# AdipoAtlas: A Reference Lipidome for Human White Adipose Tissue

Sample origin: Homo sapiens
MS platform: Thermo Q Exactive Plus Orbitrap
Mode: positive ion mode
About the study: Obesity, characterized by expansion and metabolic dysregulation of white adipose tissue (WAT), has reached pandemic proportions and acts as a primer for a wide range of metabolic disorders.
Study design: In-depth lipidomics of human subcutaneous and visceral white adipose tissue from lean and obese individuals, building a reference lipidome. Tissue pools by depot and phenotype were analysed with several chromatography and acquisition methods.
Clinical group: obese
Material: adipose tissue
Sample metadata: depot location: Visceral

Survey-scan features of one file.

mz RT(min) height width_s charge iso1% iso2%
520.413 14.43 4.1e6 14 1 29 6
987.894 14.43 9.5e5 9 1 26 -
164.013 14.43 9.3e5 4 - - -
214.084 14.45 1.3e6 9 - - -
121.966 14.45 7.4e5 33 - - -
215.089 14.46 1.3e6 68 - - -
103.956 14.48 1.3e6 7 - - -
164.013 14.48 1.0e6 15 - - -
166.011 14.48 4.9e5 192 - - -
146.980 14.49 4.7e6 5 - - -
226.951 14.49 2.4e6 60 - - -
214.084 14.50 1.4e6 12 - - -
212.074 14.51 1.9e6 36 - - -
428.365 14.53 1.5e6 16 - - -
462.361 14.54 9.3e5 10 - - -
141.000 14.55 4.7e6 9 - - -
427.357 14.55 5.1e5 17 - - -
177.055 14.56 1.9e6 6 - - -
165.091 14.56 7.1e5 13 1 15 -
530.454 14.56 6.9e5 9 1 35 -
450.347 14.59 6.0e5 12 - - -
383.331 14.62 3.0e6 13 1 32 5
765.512 14.63 1.0e6 15 1 43 -
184.073 14.63 9.4e5 7 1 5 -
697.525 14.64 4.0e6 16 1 41 9
214.095 14.65 1.1e6 16 - - -
177.055 14.68 1.8e6 6 - - -
214.084 14.68 1.2e6 13 - - -
184.073 14.68 1.0e6 7 - - -
223.096 14.68 8.7e5 4 - - -
146.980 14.73 4.5e6 20 - - -
501.391 14.75 5.5e5 20 - - -
223.096 14.77 9.4e5 8 - - -
444.420 14.79 5.8e5 9 1 35 -
159.011 14.82 1.4e6 14 - - -
678.506 14.84 1.0e6 17 - - -
854.569 14.84 5.1e5 11 - - -
409.310 14.85 3.9e6 10 1 32 5
184.073 14.85 1.6e6 7 - - -
791.528 14.85 1.5e6 10 1 50 10
739.514 14.86 7.3e5 9 1 35 -
557.418 14.86 5.3e5 11 1 37 -
223.096 14.89 9.9e5 4 - - -
141.000 14.90 4.3e6 6 - - -
103.956 14.90 1.4e6 20 - - -
214.084 14.91 1.3e6 16 - - -
118.065 14.92 2.2e6 7 - - -
184.073 14.94 1.2e6 9 - - -
146.980 14.95 4.4e6 3 - - -
159.011 14.95 1.5e6 8 - - -
121.966 14.96 6.9e5 5 - - -
530.441 14.97 9.6e5 9 1 39 -
146.980 14.98 4.3e6 3 - - -
704.522 14.98 3.1e6 17 1 42 11
223.096 14.98 9.5e5 7 - - -
989.919 14.99 5.0e6 9 1 70 23
522.428 14.99 3.6e6 13 1 34 7
177.055 14.99 1.9e6 16 - - -
483.647 14.99 4.9e5 35 - - -
160.023 15.01 6.3e5 22 - - -
215.089 15.03 1.4e6 42 - - -
223.096 15.04 1.0e6 5 - - -
103.956 15.06 1.3e6 3 - - -
754.538 15.07 1.8e6 15 1 50 -
114.092 15.11 1.3e6 7 - - -
177.055 15.12 2.0e6 11 - - -
105.954 15.12 6.5e5 49 - - -
109.065 15.12 5.5e5 12 - - -
469.365 15.13 4.3e6 10 1 32 5
159.011 15.13 1.6e6 20 - - -
214.084 15.13 1.5e6 10 - - -
118.065 15.13 2.0e6 9 - - -
407.328 15.13 9.5e5 6 1 39 -
214.095 15.14 1.3e6 29 - - -
830.569 15.17 2.0e6 12 1 48 -
114.092 15.17 1.4e6 57 - - -
445.367 15.17 9.0e5 12 1 35 -
599.503 15.17 5.3e5 9 - - -
146.980 15.18 4.5e6 7 - - -
780.553 15.18 3.5e6 17 1 53 -
625.519 15.19 5.9e5 8 1 50 -
698.498 15.19 5.5e5 10 1 50 -
438.347 15.19 3.9e6 11 1 31 4
118.065 15.19 1.8e6 3 - - -
416.365 15.21 4.9e6 11 1 29 -
164.013 15.21 1.0e6 34 - - -
782.559 15.21 5.1e5 12 - - -
103.956 15.23 1.4e6 16 - - -
415.357 15.23 1.3e6 11 - - -
621.524 15.25 1.2e6 9 1 50 -
661.516 15.25 6.6e5 10 1 35 -
118.065 15.26 2.0e6 3 - - -
214.085 15.26 1.1e6 6 - - -
223.096 15.26 9.4e5 11 - - -
141.000 15.26 4.6e6 12 - - -
214.084 15.26 1.4e6 11 - - -
146.980 15.27 4.4e6 4 - - -
677.559 15.28 7.7e5 13 1 47 -
454.320 15.29 9.2e5 12 1 33 8
102.092 15.30 4.6e6 32 - - -
752.519 15.31 9.6e5 19 1 45 -
214.095 15.32 1.2e6 16 1 8 -
177.055 15.32 1.9e6 16 - - -
223.096 15.35 9.9e5 5 - - -
164.013 15.38 9.6e5 11 - - -
214.084 15.41 1.4e6 15 - - -
778.535 15.42 1.8e6 19 - - -
160.023 15.42 6.0e5 13 - - -
103.956 15.47 1.3e6 13 - - -
214.095 15.47 1.1e6 16 - - -
223.096 15.47 1.0e6 6 - - -
507.402 15.48 2.9e6 10 1 32 6
467.410 15.48 1.0e6 10 1 36 6
523.376 15.48 7.7e5 11 1 37 10
846.522 15.48 7.3e5 17 - - -
146.980 15.49 4.3e6 9 - - -
711.541 15.49 3.4e6 13 1 44 10
828.551 15.49 1.3e6 16 1 56 9
184.073 15.49 9.0e5 11 - - -
779.526 15.49 6.0e5 7 1 48 13
159.011 15.50 1.5e6 11 - - -
502.446 15.50 6.5e5 11 1 36 -
808.575 15.53 1.1e6 20 - - -
662.532 15.53 4.9e5 12 1 44 -
177.055 15.57 1.8e6 6 - - -
214.084 15.57 1.5e6 16 - - -
223.096 15.57 9.2e5 4 - - -
146.980 15.59 4.1e6 15 - - -
534.421 15.59 1.8e6 11 1 21 -
493.425 15.59 1.5e6 11 1 29 -
549.392 15.59 1.4e6 12 1 33 8
528.462 15.63 1.9e6 12 1 34 8
533.418 15.64 5.4e6 12 - - -
403.357 15.64 2.5e6 11 - - -
516.475 15.64 5.4e5 10 1 44 -
692.522 15.64 5.1e5 16 1 54 -
802.535 15.64 1.8e6 13 1 50 -
494.493 15.64 8.6e5 10 1 33 -
870.523 15.64 6.7e5 12 1 45 -
226.951 15.65 2.0e6 36 - - -
103.956 15.66 1.3e6 13 - - -
404.360 15.66 7.5e5 11 1 16 -
177.055 15.67 2.0e6 16 - - -
232.120 15.67 8.6e5 286 - - -
660.516 15.70 8.6e5 10 - - -
804.552 15.72 1.4e6 11 1 51 -
1215.747 15.73 7.6e5 6 - - -
872.539 15.73 5.9e5 17 1 51 -
214.085 15.75 1.3e6 2 - - -
1194.818 15.77 2.5e6 8 1 75 33
718.538 15.77 2.0e6 16 1 40 -
165.091 15.77 9.6e5 3 - - -
1199.773 15.77 9.4e5 8 1 89 36
1216.751 15.77 6.1e5 7 1 46 18
214.085 15.78 1.4e6 13 - - -
214.084 15.78 1.3e6 12 - - -
223.096 15.78 1.0e6 60 - - -
159.011 15.79 1.5e6 17 - - -
217.089 15.79 1.0e6 73 - - -
452.362 15.81 3.1e6 13 - - -
719.569 15.81 1.0e6 14 - - -
468.336 15.81 8.8e5 12 - - -
159.030 15.82 8.7e5 7 - - -
141.000 15.83 4.0e6 3 - - -
214.095 15.83 1.1e6 11 - - -
165.091 15.83 4.1e6 3 - - -
146.980 15.84 4.4e6 7 - - -
199.189 15.84 1.7e6 958 1 8 -
575.407 15.84 1.5e6 13 1 37 8
164.013 15.84 1.0e6 61 - - -
453.366 15.84 9.7e5 11 - - -
561.440 15.84 4.8e5 13 - - -
768.553 15.85 2.2e6 11 1 49 14
758.560 15.85 1.8e6 23 1 17 -
149.023 15.86 2.2e6 74 - - -
118.065 15.86 2.1e6 53 - - -
105.954 15.86 6.6e5 18 - - -
165.091 15.88 5.5e6 3 - - -
519.441 15.88 3.1e6 10 - - -
103.956 15.89 1.4e6 7 - - -
560.437 15.89 2.2e6 13 - - -
520.444 15.90 1.2e6 10 1 17 -
257.211 15.90 7.5e5 8 - - -
1024.677 15.92 6.9e5 12 - - -
779.539 15.92 6.8e5 21 - - -
214.095 15.94 1.3e6 20 - - -
160.023 15.95 6.8e5 29 - - -
1046.659 15.96 7.2e5 8 1 59 -
532.470 15.97 4.2e6 9 - - -
548.444 15.97 5.2e5 7 1 30 -
159.011 15.98 1.6e6 11 - - -
165.091 16.00 3.5e6 7 - - -
533.473 16.01 1.4e6 9 1 20 -
786.524 16.02 5.3e5 13 - - -
146.980 16.02 4.4e6 19 - - -
103.956 16.03 1.4e6 15 - - -
214.084 16.03 1.3e6 11 - - -
177.055 16.04 2.0e6 82 - - -
159.011 16.04 1.6e6 15 - - -
492.477 16.05 3.3e6 9 1 36 -
